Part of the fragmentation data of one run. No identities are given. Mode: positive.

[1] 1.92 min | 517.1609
(85.029, 14)
(97.029, 5)
(127.039, 11)
(145.050, 10)
(182.034, 4)
(191.039, 14)
(192.046, 9)
(200.044, 8)
(264.068, 48)
(265.075, 37)
(272.065, 25)
(273.073, 91)
(281.070, 17)
(335.110, 4)
(345.094, 6)
(346.102, 52)
(354.099, 100)
(362.098, 7)
(383.086, 6)
(425.098, 8)

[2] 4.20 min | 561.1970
(137.060, 8)
(151.076, 4)
(158.996, 5)
(161.060, 5)
(163.076, 10)
(164.079, 3)
(177.007, 2)
(179.071, 2)
(181.086, 8)
(182.089, 2)
(189.091, 7)
(202.061, 2)
(203.053, 9)
(207.102, 18)
(208.105, 7)
(219.018, 2)
(275.086, 17)
(276.089, 5)
(287.128, 3)
(311.128, 2)
(313.143, 3)
(331.154, 3)
(332.157, 3)
(351.121, 3)
(417.123, 2)
(429.121, 3)
(460.137, 3)
(561.194, 100)

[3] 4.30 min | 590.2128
(158.997, 5)
(193.086, 21)
(211.097, 100)
(212.100, 10)
(290.091, 31)
(311.080, 5)
(459.133, 10)
(470.170, 5)
(485.175, 7)

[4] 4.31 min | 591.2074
(158.997, 7)
(193.086, 21)
(194.090, 7)
(203.053, 10)
(211.097, 100)
(212.100, 33)
(213.102, 6)
(232.070, 4)
(290.091, 20)
(291.094, 7)
(311.080, 5)
(459.132, 8)
(460.134, 6)
(470.672, 4)
(485.676, 5)
(591.200, 88)

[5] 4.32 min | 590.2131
(158.997, 5)
(193.086, 19)
(211.097, 100)
(212.100, 11)
(290.091, 31)
(311.080, 4)
(459.133, 9)
(470.170, 7)
(485.175, 7)

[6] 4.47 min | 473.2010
(73.029, 2)
(137.060, 1)
(147.044, 1)
(163.075, 1)
(185.043, 1)
(201.037, 1)
(203.053, 3)
(249.146, 3)
(275.162, 1)
(293.137, 1)
(293.170, 1)
(293.210, 1)
(303.105, 5)
(311.147, 13)
(357.152, 16)
(411.198, 6)
(413.178, 3)
(427.160, 1)
(445.175, 2)
(455.125, 1)
(455.232, 3)
(473.198, 100)

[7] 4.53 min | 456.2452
(127.076, 4)
(145.086, 100)
(191.091, 17)
(335.133, 9)

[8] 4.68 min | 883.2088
(79.981, 4)
(167.190, 5)
(285.040, 15)
(285.074, 7)
(297.040, 8)
(309.041, 10)
(388.032, 6)
(389.065, 23)
(391.051, 6)
(431.076, 29)
(433.056, 100)
(455.489, 7)
(494.064, 7)
(515.213, 6)
(567.095, 20)
(585.103, 38)
(721.152, 13)
(746.436, 7)
(883.199, 31)

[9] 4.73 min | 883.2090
(119.049, 6)
(285.040, 10)
(297.039, 15)
(309.039, 27)
(401.066, 24)
(403.082, 25)
(415.081, 15)
(431.076, 100)
(433.045, 15)
(433.097, 8)
(445.054, 12)
(457.055, 4)
(551.097, 14)
(569.109, 7)
(593.129, 6)

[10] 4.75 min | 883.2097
(119.049, 5)
(285.039, 13)
(297.040, 14)
(309.039, 23)
(401.066, 19)
(403.082, 26)
(415.081, 14)
(431.076, 100)
(433.055, 17)
(445.056, 9)
(551.098, 15)
(569.107, 10)
(593.128, 4)

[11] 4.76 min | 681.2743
(140.070, 3)
(189.052, 1)
(233.078, 4)
(233.153, 2)
(234.086, 3)
(247.094, 1)
(259.108, 2)
(301.118, 16)
(319.129, 34)
(337.139, 4)
(437.305, 2)
(439.157, 7)
(444.177, 5)
(445.182, 4)
(453.174, 18)
(469.168, 3)
(473.327, 5)
(483.314, 2)
(519.332, 11)
(651.265, 2)
(663.262, 2)
(681.273, 100)

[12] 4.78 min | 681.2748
(73.992, 4)
(94.983, 4)
(137.059, 5)
(233.079, 7)
(267.158, 5)
(301.119, 30)
(319.129, 55)
(337.139, 10)
(354.823, 4)
(444.174, 5)
(445.389, 5)
(453.172, 21)
(461.250, 5)
(473.324, 12)
(519.335, 30)
(656.025, 5)
(681.273, 100)

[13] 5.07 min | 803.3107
(56.924, 3)
(88.898, 3)
(117.863, 3)
(189.053, 4)
(233.079, 12)
(234.086, 8)
(283.353, 3)
(303.049, 4)
(413.157, 6)
(444.177, 10)
(445.183, 9)
(575.209, 19)
(593.236, 11)
(641.255, 6)
(669.150, 4)
(803.310, 100)

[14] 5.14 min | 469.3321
(83.050, 47)
(95.086, 38)
(107.086, 40)
(119.086, 36)
(121.102, 34)
(133.102, 33)
(147.117, 46)
(159.117, 41)
(161.133, 36)
(173.133, 37)
(175.148, 32)
(185.133, 35)
(187.149, 71)
(189.163, 45)
(199.148, 39)
(201.164, 91)
(203.144, 41)
(205.158, 67)
(213.164, 30)
(217.159, 35)
(219.175, 48)
(249.149, 42)
(259.097, 42)
(277.107, 36)
(405.317, 76)
(423.329, 62)
(451.323, 62)
(469.335, 100)

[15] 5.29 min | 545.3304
(315.105, 1)
(375.127, 10)
(485.236, 1)
(515.320, 1)
(545.331, 100)

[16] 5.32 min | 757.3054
(101.943, 1)
(210.791, 1)
(213.150, 2)
(349.125, 3)
(350.134, 6)
(363.141, 14)
(401.820, 2)
(560.223, 29)
(674.077, 2)
(687.277, 2)
(747.587, 2)
(757.304, 100)

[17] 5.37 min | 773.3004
(173.851, 2)
(189.052, 5)
(210.026, 2)
(226.770, 2)
(365.120, 15)
(366.131, 4)
(379.136, 4)
(386.136, 2)
(399.140, 16)
(410.156, 2)
(413.157, 33)
(429.153, 6)
(431.169, 2)
(576.217, 21)
(578.942, 3)
(621.916, 2)
(747.624, 5)
(773.299, 100)

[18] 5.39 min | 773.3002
(65.041, 1)
(89.992, 1)
(189.052, 4)
(232.070, 2)
(249.068, 2)
(365.121, 12)
(366.127, 4)
(379.139, 3)
(388.136, 2)
(399.142, 13)
(413.158, 32)
(415.501, 2)
(429.154, 5)
(575.368, 2)
(576.218, 14)
(577.221, 2)
(747.503, 2)
(773.299, 100)

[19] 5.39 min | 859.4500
(163.039, 100)
(201.164, 6)
(221.154, 4)
(355.103, 8)
(423.326, 9)
(561.358, 5)
(585.357, 11)
(603.368, 16)

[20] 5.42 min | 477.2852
(81.034, 12)
(81.071, 7)
(83.086, 8)
(95.086, 10)
(97.102, 12)
(107.086, 10)
(109.102, 8)
(121.066, 8)
(125.096, 20)
(147.117, 9)
(175.112, 10)
(189.112, 31)
(193.123, 32)
(227.127, 20)
(233.154, 18)
(267.159, 36)
(273.148, 19)
(301.072, 13)
(339.233, 14)
(349.216, 21)
(357.242, 18)
(367.227, 59)
(385.238, 100)
(403.249, 33)
(433.260, 16)
(441.262, 11)
(459.274, 98)
(477.290, 58)

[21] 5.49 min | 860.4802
(147.044, 100)
(163.039, 14)
(164.043, 4)
(339.108, 14)
(423.326, 5)

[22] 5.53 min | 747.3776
(102.981, 1)
(137.083, 1)
(167.071, 15)
(193.086, 2)
(211.097, 3)
(283.152, 1)
(487.217, 11)
(487.537, 1)
(501.232, 8)
(703.352, 2)
(747.378, 100)

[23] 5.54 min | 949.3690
(78.972, 4)
(82.909, 4)
(155.194, 4)
(176.835, 4)
(287.055, 4)
(335.201, 6)
(369.974, 4)
(427.171, 5)
(527.172, 11)
(528.180, 14)
(670.488, 5)
(746.237, 5)
(949.367, 100)

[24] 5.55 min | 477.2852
(81.034, 20)
(81.070, 10)
(83.086, 13)
(95.050, 10)
(97.102, 13)
(107.086, 10)
(125.096, 23)
(131.086, 9)
(147.117, 15)
(157.101, 10)
(175.112, 11)
(189.112, 24)
(193.123, 44)
(211.133, 16)
(227.127, 15)
(233.153, 19)
(267.159, 38)
(273.149, 21)
(339.232, 12)
(349.217, 23)
(357.242, 17)
(367.227, 61)
(385.238, 100)
(403.248, 30)
(433.258, 9)
(441.263, 10)
(459.274, 96)
(477.290, 66)

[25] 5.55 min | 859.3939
(139.039, 2)
(147.079, 2)
(163.039, 39)
(181.051, 2)
(187.148, 3)
(201.164, 3)
(212.084, 2)
(234.154, 2)
(324.114, 3)
(357.154, 2)
(438.183, 5)
(465.446, 2)
(469.205, 3)
(567.349, 3)
(585.358, 4)
(603.370, 3)
(631.259, 21)
(649.368, 2)
(697.345, 4)
(859.394, 100)

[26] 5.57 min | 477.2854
(81.034, 15)
(81.070, 11)
(83.086, 12)
(93.070, 8)
(95.086, 9)
(97.102, 13)
(107.086, 11)
(119.086, 8)
(125.096, 25)
(147.117, 12)
(153.091, 8)
(175.112, 11)
(189.112, 25)
(193.123, 38)
(211.133, 8)
(227.127, 18)
(233.154, 20)
(267.159, 41)
(273.149, 22)
(339.232, 13)
(349.216, 22)
(357.243, 18)
(367.227, 63)
(385.238, 99)
(403.248, 34)
(433.258, 16)
(459.274, 100)
(477.291, 60)

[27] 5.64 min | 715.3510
(148.110, 2)
(469.205, 11)
(487.219, 12)
(652.024, 2)
(671.320, 4)
(697.335, 3)
(715.352, 100)

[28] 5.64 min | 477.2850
(81.034, 19)
(81.071, 12)
(83.086, 11)
(95.086, 9)
(97.102, 9)
(107.086, 12)
(121.065, 12)
(125.096, 30)
(131.086, 9)
(147.117, 20)
(165.127, 9)
(175.112, 10)
(189.112, 24)
(193.123, 36)
(211.133, 11)
(227.127, 12)
(233.154, 19)
(267.159, 26)
(273.148, 17)
(301.071, 22)
(339.231, 10)
(349.218, 15)
(357.242, 15)
(367.227, 66)
(385.237, 100)
(403.249, 20)
(441.262, 14)
(459.274, 71)

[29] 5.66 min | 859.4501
(121.101, 4)
(161.132, 4)
(163.039, 100)
(187.148, 4)
(203.143, 5)
(221.153, 5)
(355.102, 8)
(423.324, 5)
(585.358, 12)
(603.369, 22)
(631.362, 5)

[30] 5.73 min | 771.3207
(58.075, 2)
(69.922, 2)
(189.053, 3)
(269.282, 2)
(338.198, 2)
(349.128, 5)
(350.134, 7)
(363.142, 14)
(427.172, 3)
(443.167, 4)
(560.223, 17)
(561.233, 3)
(746.379, 4)
(771.320, 100)

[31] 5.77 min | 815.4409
(215.122, 2)
(241.174, 2)
(351.213, 2)
(384.055, 2)
(402.844, 2)
(487.215, 11)
(487.731, 2)
(489.823, 2)
(556.013, 2)
(569.293, 10)
(746.381, 4)
(797.432, 2)
(815.440, 100)

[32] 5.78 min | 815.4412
(213.031, 2)
(319.725, 2)
(351.217, 2)
(487.216, 14)
(569.292, 14)
(660.065, 2)
(815.441, 100)

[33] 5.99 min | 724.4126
(81.034, 4)
(175.112, 6)
(193.122, 22)
(211.133, 18)
(267.159, 100)
(285.170, 20)
(367.228, 11)
(385.238, 9)
(433.258, 10)
(441.262, 5)
(459.274, 54)
(477.285, 41)

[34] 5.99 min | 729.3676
(193.123, 1)
(211.133, 1)
(283.152, 2)
(469.205, 15)
(501.231, 15)
(552.511, 1)
(665.745, 1)
(729.367, 100)

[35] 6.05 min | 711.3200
(82.922, 5)
(327.246, 6)
(335.192, 11)
(335.227, 10)
(335.264, 7)
(469.205, 34)
(483.179, 8)
(530.881, 7)
(550.373, 6)
(595.258, 6)
(629.034, 6)
(670.467, 8)
(711.318, 100)

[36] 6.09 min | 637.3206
(283.023, 12)
(333.078, 17)
(423.777, 6)
(547.976, 7)
(637.320, 100)

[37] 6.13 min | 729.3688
(82.921, 4)
(113.007, 4)
(202.862, 4)
(221.163, 5)
(335.198, 11)
(335.236, 9)
(469.203, 14)
(478.819, 5)
(488.296, 5)
(501.229, 18)
(571.664, 6)
(670.190, 5)
(694.633, 5)
(729.367, 100)

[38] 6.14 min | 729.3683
(69.990, 4)
(78.915, 6)
(90.990, 4)
(186.104, 5)
(250.237, 5)
(469.203, 14)
(487.978, 5)
(501.231, 13)
(674.060, 8)
(692.335, 6)
(729.367, 100)

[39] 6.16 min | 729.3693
(81.906, 5)
(86.910, 4)
(136.101, 5)
(390.934, 5)
(469.205, 10)
(476.006, 5)
(498.206, 5)
(501.229, 14)
(674.043, 7)
(708.043, 5)
(729.368, 100)

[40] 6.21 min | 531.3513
(82.084, 4)
(88.060, 4)
(135.117, 4)
(177.088, 23)
(185.825, 4)
(193.119, 5)
(223.130, 14)
(253.140, 5)
(531.350, 100)

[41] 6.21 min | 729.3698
(74.081, 9)
(82.905, 8)
(265.873, 7)
(335.211, 21)
(335.250, 12)
(469.206, 14)
(501.229, 17)
(670.494, 12)
(729.365, 100)

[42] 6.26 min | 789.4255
(78.913, 3)
(82.915, 4)
(210.763, 4)
(249.162, 3)
(335.201, 9)
(335.242, 11)
(406.131, 4)
(487.215, 6)
(543.279, 13)
(746.274, 5)
(789.425, 100)

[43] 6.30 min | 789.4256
(65.944, 2)
(348.761, 3)
(429.171, 3)
(487.213, 11)
(543.276, 16)
(786.077, 3)
(789.424, 100)

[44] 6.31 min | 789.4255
(103.081, 2)
(182.931, 2)
(201.227, 2)
(404.179, 2)
(474.151, 2)
(487.217, 13)
(543.280, 11)
(674.078, 2)
(741.053, 2)
(771.410, 4)
(789.424, 100)

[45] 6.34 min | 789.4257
(159.882, 2)
(244.266, 2)
(289.966, 2)
(487.216, 12)
(543.276, 15)
(674.023, 2)
(745.402, 4)
(789.425, 100)

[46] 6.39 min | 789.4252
(71.038, 1)
(102.046, 1)
(120.146, 1)
(267.158, 2)
(269.136, 1)
(487.213, 10)
(543.279, 13)
(745.395, 2)
(771.416, 4)
(789.424, 100)

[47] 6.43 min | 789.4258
(72.908, 2)
(214.880, 3)
(234.744, 2)
(321.265, 2)
(469.209, 4)
(487.214, 13)
(494.418, 3)
(543.278, 10)
(674.002, 3)
(745.396, 5)
(787.837, 3)
(789.423, 100)

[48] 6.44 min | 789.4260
(63.060, 2)
(77.919, 3)
(113.033, 3)
(165.949, 3)
(171.101, 3)
(199.001, 3)
(332.763, 3)
(369.725, 3)
(487.218, 11)
(543.278, 10)
(559.162, 3)
(745.399, 5)
(789.424, 100)

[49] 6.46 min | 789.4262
(55.917, 3)
(82.920, 3)
(128.982, 3)
(143.186, 4)
(183.927, 4)
(335.218, 7)
(335.259, 12)
(487.216, 6)
(543.279, 13)
(549.550, 5)
(568.353, 4)
(745.396, 5)
(746.115, 4)
(789.425, 100)

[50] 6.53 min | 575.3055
(54.955, 4)
(82.115, 5)
(138.947, 5)
(145.002, 4)
(154.136, 5)
(179.093, 4)
(229.916, 5)
(314.291, 5)
(335.233, 14)
(335.275, 11)
(486.963, 5)
(521.010, 5)
(575.304, 100)

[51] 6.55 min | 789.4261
(99.101, 2)
(132.009, 2)
(414.865, 2)
(469.205, 4)
(470.147, 2)
(487.214, 12)
(543.278, 11)
(713.503, 2)
(715.350, 8)
(745.390, 3)
(771.414, 2)
(789.424, 100)

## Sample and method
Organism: Quercus muehlenbergii
Mass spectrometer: Orbitrap Fusion
Material: leaf
Setting: botanical garden, adult live plants
Project: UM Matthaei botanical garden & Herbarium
